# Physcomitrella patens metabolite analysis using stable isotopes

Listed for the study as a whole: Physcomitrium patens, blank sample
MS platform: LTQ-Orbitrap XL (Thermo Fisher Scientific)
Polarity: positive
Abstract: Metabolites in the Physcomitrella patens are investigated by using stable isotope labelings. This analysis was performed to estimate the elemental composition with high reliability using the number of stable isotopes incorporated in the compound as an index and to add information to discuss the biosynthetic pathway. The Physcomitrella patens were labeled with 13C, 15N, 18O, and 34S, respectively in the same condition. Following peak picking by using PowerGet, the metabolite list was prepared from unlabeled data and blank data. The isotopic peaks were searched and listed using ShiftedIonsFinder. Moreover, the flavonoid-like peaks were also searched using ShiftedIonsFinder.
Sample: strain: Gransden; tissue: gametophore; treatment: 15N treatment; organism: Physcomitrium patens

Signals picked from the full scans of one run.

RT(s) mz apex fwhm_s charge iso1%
1338 365.220 3.1e4 10 - -
1338 414.165 2.9e4 8 - -
1338 187.060 2.8e4 10 - -
1338 213.039 2.8e4 12 - -
1338 589.272 2.7e4 10 - -
1338 439.156 2.7e4 12 - -
1338 225.060 2.6e4 59 - -
1338 462.197 2.5e4 10 - -
1338 103.054 2.5e4 10 - -
1340 367.214 1.7e5 10 1 19
1340 490.229 5.3e4 10 - -
1340 585.198 3.6e4 15 1 23
1342 374.145 8.5e4 8 - -
1342 349.204 4.0e4 11 - -
1342 485.087 3.5e4 24 1 15
1342 436.181 3.0e4 8 - -
1342 370.207 2.7e4 15 - -
1345 213.162 3.2e4 9 - -
1347 321.217 1.8e5 9 1 17
1349 518.260 7.5e4 10 1 28
1349 456.208 4.2e4 12 - -
1349 727.288 3.3e4 19 1 48
1349 483.223 3.0e4 10 - -
1352 438.197 1.9e5 12 1 18
1352 403.160 6.1e4 12 - -
1352 366.176 5.5e4 10 - -
1352 489.197 3.4e4 10 1 28
1352 421.171 3.1e4 10 - -
1354 410.202 2.1e5 12 1 19
1354 475.218 7.3e4 12 - -
1354 145.122 6.2e4 10 - -
1354 492.244 4.1e4 12 - -
1354 609.249 3.4e4 10 - -
1354 605.261 2.9e4 14 - -
1357 381.176 1.0e5 12 - -
1357 380.179 3.2e4 9 - -
1359 182.985 1.7e5 149 1 6
1359 231.050 1.6e5 9 1 11
1359 249.061 1.4e5 9 1 11
1359 806.402 1.2e5 9 1 37
1359 232.980 1.1e5 24 1 5
1359 462.197 9.9e4 9 1 24
1359 445.171 9.1e4 9 1 18
1359 490.229 8.2e4 12 1 23
1359 789.376 6.5e4 9 - -
1359 417.173 5.9e4 9 - -
1359 129.127 5.6e4 9 - -
1359 448.103 4.7e4 12 - -
1359 843.295 4.1e4 9 - -
1359 225.059 3.5e4 24 - -
1359 485.088 3.1e4 12 - -
1359 463.163 2.7e4 9 - -
1359 260.186 2.6e4 12 - -
1361 149.045 8.7e4 351 - -
1363 181.122 1.3e5 9 1 14
1366 321.217 9.1e4 11 - -
1366 322.214 9.0e4 11 1 28
1366 388.210 3.2e4 11 - -
1366 343.152 2.8e4 11 - -
1368 635.271 1.1e5 16 1 31
1368 367.160 1.0e5 11 - -
1368 145.122 1.0e5 9 - -
1368 639.259 8.2e4 13 1 33
1368 404.155 5.0e4 9 - -
1368 349.149 4.3e4 11 - -
1370 235.094 1.4e5 9 1 9
1370 290.160 8.8e4 9 1 19
1372 407.173 7.0e4 11 1 21
1372 393.188 3.0e4 8 - -
1372 410.189 2.8e4 6 - -
1374 375.165 1.6e5 8 1 16
1374 802.371 9.0e4 8 - -
1374 415.158 8.4e4 8 1 18
1374 357.155 5.7e4 8 - -
1374 424.218 4.4e4 13 - -
1374 446.087 3.5e4 8 - -
1374 127.112 3.3e4 15 - -
1374 839.263 3.2e4 8 - -
1374 454.228 2.6e4 8 - -
1376 753.304 5.0e4 10 1 46
1376 203.121 3.1e4 11 - -
1378 412.182 7.3e4 9 - -
1378 306.191 3.5e4 17 1 18
1378 532.239 3.3e4 9 - -
1378 727.288 3.2e4 11 1 36
1383 655.254 1.8e5 11 1 36
1383 430.171 5.6e4 11 - -
1383 436.342 4.9e4 321 - -
1386 541.265 6.8e4 23 1 30
1386 654.257 6.4e4 11 - -
1386 535.275 4.5e4 9 1 23
1386 570.312 3.9e4 11 - -
1386 523.254 3.3e4 13 1 29
1386 604.333 2.8e4 9 - -
1388 447.095 1.9e5 10 1 18
1388 145.122 1.7e5 10 1 9
1388 553.286 1.2e5 13 1 27
1388 375.165 1.1e5 10 1 19
1388 802.371 1.0e5 9 1 38
1388 357.154 6.7e4 10 1 19
